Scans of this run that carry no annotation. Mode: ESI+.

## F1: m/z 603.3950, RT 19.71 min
strong (>30%): 104.1056 459.2418 518.3134
medium (5-30%): 95.0842 97.1000 109.0996 135.1144 146.9798 203.0049 262.0787 384.1469 385.1491 486.2593 545.3354
weak (<5%): 121.0994 123.1149 149.1297 265.2465

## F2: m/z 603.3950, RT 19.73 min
strong (>30%): 518.3168
medium (5-30%): 379.3050 542.8397 545.3961 585.2363 586.3498
weak (<5%): 261.9898 368.2850 384.0250 385.3057 417.2408 484.3825 500.2296 519.1082 523.3705 561.5713 568.4987 572.9756

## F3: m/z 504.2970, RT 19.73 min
strong (>30%): 124.9981 163.0131 181.0235 363.2842 445.2649
medium (5-30%): 93.0686 95.0843 104.1056 107.0840 109.0997 121.0994 129.0528 135.1149 184.0704 232.1079 309.2745 332.2900 375.1667

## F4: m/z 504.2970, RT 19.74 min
strong (>30%): 363.2522 486.3141
medium (5-30%): 445.2705 487.2980
weak (<5%): 232.0511 443.2102 461.3282

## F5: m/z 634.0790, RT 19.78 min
strong (>30%): 114.0534 138.0529 170.0785
medium (5-30%): 110.0585 142.0842 156.0632 184.0704 518.0333 546.0269 574.0588 602.0502 634.0789
weak (<5%): 128.0688 152.0683

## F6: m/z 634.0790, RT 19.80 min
strong (>30%): 170.0474 602.1158
medium (5-30%): 138.0657 546.0011 573.5421 574.2097 616.5152
weak (<5%): 275.2950 406.3596 451.3840 575.3542 576.4886 589.3055 615.6810 617.4775

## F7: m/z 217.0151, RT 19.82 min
strong (>30%): 217.0148
medium (5-30%): 155.0679 173.0783 177.0058
weak (<5%): 98.9741 111.0425 114.0898 115.0484 133.0992 138.9908 147.1145 157.0947 158.0100 161.0939 174.9685 175.9827 187.0011 199.0954

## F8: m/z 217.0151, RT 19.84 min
strong (>30%): 157.1236 173.1570 175.9851 199.1374
medium (5-30%): 129.1649 130.1219 155.1296 157.8767 159.1219 161.1378 200.2028
weak (<5%): 114.0736 115.0883 125.1248 141.0906 147.0570 184.1331 185.1908

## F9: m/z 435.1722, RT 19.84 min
strong (>30%): 98.9830 224.9757 435.1714
medium (5-30%): 208.9501 210.9471 212.9439 223.9749 228.9991 433.1556
weak (<5%): 183.0390 207.1712 207.9725 208.9812 322.9110 431.1393

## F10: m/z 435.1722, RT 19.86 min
strong (>30%): 321.0028 322.8807 324.9584
medium (5-30%): 210.8802 228.9972 323.8641 375.1401 379.2006 416.4182 417.3367 433.1780
weak (<5%): 212.8723 363.1888 373.1903 376.1606 383.2895 415.2454 426.3759

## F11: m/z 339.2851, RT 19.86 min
strong (>30%): 95.0844 97.1000 109.0998 121.0996 135.1150 339.2846
medium (5-30%): 93.0687 97.0636 107.0842 111.0791 111.1154 123.1153 125.0945 139.1100 149.1304 163.1459 247.2383 265.2487

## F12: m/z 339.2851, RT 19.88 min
strong (>30%): 247.2433 265.2477 321.1811
medium (5-30%): 83.1091 107.1335 111.0454 121.1352 125.0800 135.1572 149.1284 153.1220 163.0861 165.1622 261.2603 279.2195 295.0504 303.1605 322.3982

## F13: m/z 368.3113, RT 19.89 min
strong (>30%): 106.0848 368.3106
medium (5-30%): 307.2587 350.3005

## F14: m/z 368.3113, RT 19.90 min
strong (>30%): 106.0535 307.1989 327.1205 350.2544
medium (5-30%): 181.0362 245.2623 308.2372 309.2300 310.1232 326.2651 351.2680
weak (<5%): 253.0900 284.2114 289.3577 305.2218 336.2917 341.1266 352.3737

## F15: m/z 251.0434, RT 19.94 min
strong (>30%): 175.0798 209.1690 233.1818
medium (5-30%): 117.1214 121.0980 123.1497 137.1254 139.0887 145.1617 153.1256 163.1915 181.0034 183.1681 187.1679 193.1406 205.1855 215.1479 232.2064

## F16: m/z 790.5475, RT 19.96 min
strong (>30%): 605.5947
medium (5-30%): 273.2209 405.3507 465.2371 502.5686 560.2764 591.4148 645.2866 688.6549 711.4740 716.4734 729.3461 730.7117 731.5933 748.4901 758.5842 772.2897 773.6727

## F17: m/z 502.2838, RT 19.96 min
strong (>30%): 120.9645 164.0061 339.2846
medium (5-30%): 194.9999 361.2665 459.2418
weak (<5%): 95.0844 97.1000 109.0997 121.0995 135.1150 145.9957 149.1304 182.0034 265.2489

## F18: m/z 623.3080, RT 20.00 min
strong (>30%): 443.2517
medium (5-30%): 282.9876 605.2984
weak (<5%): 357.0881 381.3077 443.9479

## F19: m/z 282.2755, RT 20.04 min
strong (>30%): 252.2622 264.3187 265.2727
medium (5-30%): 121.0277 135.1207 198.2114 211.1565 236.2559 246.1097 247.2492
weak (<5%): 86.0634 111.0720 139.0931 155.0789 183.1691 215.0441 253.1583 279.9930

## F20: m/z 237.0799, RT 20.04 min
strong (>30%): 116.9664 195.0331
medium (5-30%): 134.9767 237.0803
weak (<5%): 152.9870

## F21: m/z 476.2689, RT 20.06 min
strong (>30%): 433.2259
medium (5-30%): 313.2691 415.2157 476.2673
weak (<5%): 120.9644 145.9956 194.9998

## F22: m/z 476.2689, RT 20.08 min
strong (>30%): 415.1812 433.2173
medium (5-30%): 416.1431 434.1754 458.2737 459.2820
weak (<5%): 341.3731 420.1693 441.3859

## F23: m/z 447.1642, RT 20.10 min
strong (>30%): 391.0677
medium (5-30%): 253.1113 327.2085 335.1381 344.2361 429.2648
weak (<5%): 223.1636 241.1130 259.0546 279.1471 289.1549 363.1996 387.2082 392.0564 405.1825 417.2031 428.3977 430.2262

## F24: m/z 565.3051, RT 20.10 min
strong (>30%): 98.9829 155.0082 341.3005
medium (5-30%): 95.0844 97.1002 105.0321 109.0271 109.0997 123.1150 133.0840 193.0982 219.1713 225.0121 225.9267 427.3333 459.2283 478.2280 507.1304

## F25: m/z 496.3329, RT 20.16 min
strong (>30%): 104.1057 184.0706
medium (5-30%): 478.3225 496.3324
weak (<5%): 258.1064 313.2693

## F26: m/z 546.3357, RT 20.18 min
strong (>30%): 104.1056 487.2626
medium (5-30%): 105.1088 146.9796 184.0706 486.2599 546.3368
weak (<5%): 148.9838 339.2847 340.2872 341.2909

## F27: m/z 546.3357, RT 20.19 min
strong (>30%): 487.2774
medium (5-30%): 486.2882 528.3704 529.3469
weak (<5%): 184.0324

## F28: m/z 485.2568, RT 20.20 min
strong (>30%): 485.2565
medium (5-30%): 146.9797 339.2845
weak (<5%): 176.9898 361.2664 441.2314

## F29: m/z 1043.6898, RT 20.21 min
strong (>30%): 104.1057 184.0707
medium (5-30%): 504.3374 522.3477
weak (<5%): 124.9982 258.1066 339.2845

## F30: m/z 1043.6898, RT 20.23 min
strong (>30%): 522.3899 625.5641
medium (5-30%): 504.3744 536.4351

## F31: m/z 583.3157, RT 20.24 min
strong (>30%): 104.1056 219.1711 273.1760
medium (5-30%): 105.1089 108.9130 111.1147 155.0076 184.0701 186.1279 285.9576 306.2708 341.3021 371.3669 471.1216 485.2556 522.3477

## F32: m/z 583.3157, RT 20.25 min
strong (>30%): 565.2920
medium (5-30%): 219.1613 341.2949 524.4294 525.3339
weak (<5%): 527.1195 544.3683 552.2995

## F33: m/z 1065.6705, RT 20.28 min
strong (>30%): 104.1056 485.2564 544.3282
medium (5-30%): 146.9791
weak (<5%): 339.2833

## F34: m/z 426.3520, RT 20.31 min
strong (>30%): 367.3122
medium (5-30%): 157.0725 241.1057 247.1763 255.2788 265.1811 269.1653 283.3058 297.3105 325.2962 370.2461 373.1812
weak (<5%): 97.0714 149.1568 167.0971 331.1932 365.3349 380.3220

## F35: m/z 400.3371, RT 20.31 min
strong (>30%): 400.3364
medium (5-30%): 144.0998 239.2332 311.2898 341.2637
weak (<5%): 95.0842 97.0998 109.0997 111.1149 123.1152 137.1310 199.0694 257.2436 281.2434 283.2585 297.2943 314.8830 316.8988

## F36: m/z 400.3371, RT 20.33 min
strong (>30%): 85.0539 239.2714 341.3563 342.3224
medium (5-30%): 185.1088 191.9521 201.2516 213.1580 227.2627 246.8954 255.0914 285.2546 311.9529 372.8728

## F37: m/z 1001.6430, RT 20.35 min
strong (>30%): 522.4178 751.5382
medium (5-30%): 313.2502 540.1750 551.3373 640.6200 668.8580 729.4507 784.6278 832.9692 853.7717 898.3232 931.0320 940.7445 959.3691 972.1007 982.7786 984.6036

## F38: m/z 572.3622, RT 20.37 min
strong (>30%): 104.1057 184.0706
medium (5-30%): 215.1246 283.2590 554.3524 572.3638
weak (<5%): 258.1063

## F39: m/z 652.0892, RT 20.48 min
strong (>30%): 184.0704 219.1709 220.1743
medium (5-30%): 115.0739 143.0679 596.2515
weak (<5%): 104.1057 133.0836 163.1085 164.1121 171.0630 185.0738 540.1928 595.2526

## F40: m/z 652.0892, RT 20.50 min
strong (>30%): 596.3582 635.0440
medium (5-30%): 170.9963 184.0915 219.1704 220.1463 595.2409
weak (<5%): 143.0229 433.3552 514.1732 559.3256 563.5048 592.0553 600.2383 600.8742 608.3165 621.7621 633.6940

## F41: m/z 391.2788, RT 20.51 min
strong (>30%): 149.0211
medium (5-30%): 148.9883 161.0337 166.9984 167.0312 181.0233
weak (<5%): 95.0842 179.0440 211.2028 335.0375

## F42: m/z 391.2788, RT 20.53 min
strong (>30%): 149.0073 279.0345
medium (5-30%): 113.0547 166.9869 181.0420 195.1500 260.9921 335.1045 373.2385
weak (<5%): 271.3386 276.9518 278.0630 285.7061 332.1229 361.3466

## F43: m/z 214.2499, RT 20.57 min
strong (>30%): 114.1186 154.1993 156.1482 157.9792 196.2155 197.1681
medium (5-30%): 139.0199 144.0828 157.1804 159.0737 167.1711 171.1805 179.1324
weak (<5%): 128.0122 160.1457

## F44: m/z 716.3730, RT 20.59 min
strong (>30%): 522.3999 699.4584
medium (5-30%): 362.1124 364.2324 503.4459 542.3332 618.5383 627.6559 639.6693 640.4698 654.0007 655.2240 656.5387 657.3972 658.3789 684.3448 697.6232 698.4084

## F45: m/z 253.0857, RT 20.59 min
strong (>30%): 95.0844 108.9250 109.0997 116.9664 123.1152 132.9612 168.9813 195.0332 229.9202
medium (5-30%): 97.0998 98.9830 126.9344 150.9537 183.1710 192.9996 196.1655 211.1440 235.1998

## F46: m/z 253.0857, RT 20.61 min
strong (>30%): 193.0185 195.0314 211.0095 235.1790
medium (5-30%): 109.1389 123.1469 165.1894 174.9196 176.9790 179.1645 183.1565 207.1994 217.2020 236.2085
weak (<5%): 135.0623 138.1237 168.9929 170.2009

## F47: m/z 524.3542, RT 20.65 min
strong (>30%): 104.1056 184.0705 185.0741 524.3533
medium (5-30%): 105.1089 186.0748 463.2129 506.3432
weak (<5%): 167.9770

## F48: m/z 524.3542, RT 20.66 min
strong (>30%): 506.3658
medium (5-30%): 184.0307 185.0177 463.2726
weak (<5%): 186.0859 504.3669 505.4452 507.0264

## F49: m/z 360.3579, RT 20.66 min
strong (>30%): 119.0840 240.2650 360.3575

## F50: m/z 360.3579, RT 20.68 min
strong (>30%): 240.2196
medium (5-30%): 119.0741
weak (<5%): 242.2529 342.3122

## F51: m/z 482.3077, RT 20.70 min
strong (>30%): 104.1057
medium (5-30%): 184.0706 341.2909
weak (<5%): 339.2846 340.2880

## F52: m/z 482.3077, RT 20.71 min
strong (>30%): 464.2858
medium (5-30%): 339.2454 340.2980 341.3056 465.3589
weak (<5%): 104.0969 283.1358 421.2959 462.3548 463.5106

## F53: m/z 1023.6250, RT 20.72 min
strong (>30%): 104.1056 485.2570
medium (5-30%): 146.9795 339.2836 544.3265
weak (<5%): 164.8229 184.0704 191.8056 198.0116 261.2703 300.1266 311.1217 345.7078 504.3386 515.0617 579.7167 624.2814 956.0247

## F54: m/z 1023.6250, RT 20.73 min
strong (>30%): 544.3265 962.5229
medium (5-30%): 485.3865 1004.8319 1005.6262
weak (<5%): 544.9957 667.6036 741.2523 742.3842 763.1411 915.4664 944.4852 978.7501 987.3622 992.4973 993.5090 1007.6838

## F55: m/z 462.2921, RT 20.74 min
strong (>30%): 155.0082 265.2490 290.2801 308.2904 462.2907
medium (5-30%): 95.0842 98.9830 109.0998 121.0996 135.1147 149.1301 247.2385 339.2841 388.2552 444.2812
weak (<5%): 97.0994 180.0402 198.0494

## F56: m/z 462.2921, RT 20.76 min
strong (>30%): 308.2328 419.2620 444.3126
medium (5-30%): 247.2231 265.2392 290.3169 445.3530
weak (<5%): 121.1589 154.9840 198.0563 216.0610 309.2480 339.3925 407.3589 418.3826

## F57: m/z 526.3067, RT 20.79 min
strong (>30%): 106.0484 133.0840 341.3003
medium (5-30%): 104.1055 155.0082 173.0185 177.1090 184.0707 186.0749 354.2957 465.2198 483.2398
weak (<5%): 95.0844 105.1089 185.0742 187.0780 267.2628 327.1974

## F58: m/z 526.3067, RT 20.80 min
strong (>30%): 508.2959 509.3808
medium (5-30%): 341.2585 507.5119
weak (<5%): 327.2480 421.2334 465.2616

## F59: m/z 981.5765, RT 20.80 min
strong (>30%): 459.2414 502.2814 539.1934 595.2187 859.4610
medium (5-30%): 292.9628 317.9947 339.2838 441.2320 557.2004 564.2250 582.2353 613.2291 877.4714
weak (<5%): 299.9837 330.9757 577.2113 600.2460

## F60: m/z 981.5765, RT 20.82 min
strong (>30%): 502.2565 859.4753 920.4912
medium (5-30%): 441.2006 459.3098 625.4391 921.6431 938.5861 963.7177
weak (<5%): 503.0866 564.3998 582.1740 860.4178 902.5581 964.8109

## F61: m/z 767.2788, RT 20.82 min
strong (>30%): 399.0721 433.1132
medium (5-30%): 415.1026 417.0827 767.2769
weak (<5%): 214.9494 359.0414 369.0623

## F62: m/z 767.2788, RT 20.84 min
strong (>30%): 415.0628
medium (5-30%): 399.0653
weak (<5%): 359.1354 433.1075

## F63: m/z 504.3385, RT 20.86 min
strong (>30%): 443.2939 445.3046 461.2849 486.3279 487.4320
medium (5-30%): 363.3073 442.2923 448.3173 460.2477
weak (<5%): 368.4445 441.2356 446.3498 495.9399

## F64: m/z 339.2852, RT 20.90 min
strong (>30%): 247.2975 263.2419 265.2679 321.1750
medium (5-30%): 95.0893 97.0966 109.1478 111.1303 135.1134 163.1999 179.1750 191.1199 213.1385 273.0450 279.2420 285.2516 303.1517 304.3774

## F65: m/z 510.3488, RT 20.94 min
strong (>30%): 184.0217 492.3866
medium (5-30%): 493.3807
weak (<5%): 465.0961

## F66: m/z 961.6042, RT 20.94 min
strong (>30%): 339.2838 340.2877 341.2916
medium (5-30%): 104.1448 114.0622 155.0095 157.9168 255.3216 265.2453 267.1253 309.2940 349.7592 851.0735 859.6291 937.0012

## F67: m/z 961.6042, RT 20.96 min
strong (>30%): 480.2766 481.3226 482.2909
medium (5-30%): 339.2199 340.2623 341.3218 462.2806 463.2342 464.3257 524.1752 839.3782 898.1958 900.6624 918.6160 943.7911
weak (<5%): 905.3884 944.6613 951.5062

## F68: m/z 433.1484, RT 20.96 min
strong (>30%): 433.1483
medium (5-30%): 98.9831 147.1149 215.1401 223.0488 244.9941 321.0246 377.0869
weak (<5%): 91.0532 151.0135 159.0784 161.1305 163.0134 189.1613 210.9473 226.9838 271.2021 279.1108

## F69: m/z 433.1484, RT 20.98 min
strong (>30%): 279.0509 320.9984 335.1412 377.0585
medium (5-30%): 215.1127 223.0108 244.9484 271.2024
weak (<5%): 323.0067

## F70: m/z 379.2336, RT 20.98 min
strong (>30%): 232.0722 250.0828 323.0298
medium (5-30%): 97.0741 100.9726 109.0995 113.0584 118.8807 147.0175 223.0478 225.0539 286.3440 321.2195 322.0275 326.1010 361.3068

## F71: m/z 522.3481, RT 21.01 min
strong (>30%): 104.1056 184.0704
medium (5-30%): 504.3368 522.3471
weak (<5%): 258.1063 339.2841

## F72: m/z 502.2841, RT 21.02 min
strong (>30%): 459.2418
medium (5-30%): 339.2845 441.2317 502.2826
weak (<5%): 120.9645 145.9957 164.0060 195.0000

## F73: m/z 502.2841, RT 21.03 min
strong (>30%): 441.2490 459.2364
medium (5-30%): 484.2804
weak (<5%): 441.9291 446.2534

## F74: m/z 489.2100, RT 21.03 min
strong (>30%): 321.0241 377.0862 489.2091
medium (5-30%): 147.0185 433.1477
weak (<5%): 117.0084 165.0287 175.0129 241.0589 347.0763

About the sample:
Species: Homo sapiens
Mass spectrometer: LTQ Orbitrap Velos
Treatment: mock infection
Material: cultured lung cells, lipid extract
Time: 0 h
Method: lipidomics LC-MS/MS, positive mode, C18 column, LTQ Orbitrap Velos
Strain: Calu-3
Extract: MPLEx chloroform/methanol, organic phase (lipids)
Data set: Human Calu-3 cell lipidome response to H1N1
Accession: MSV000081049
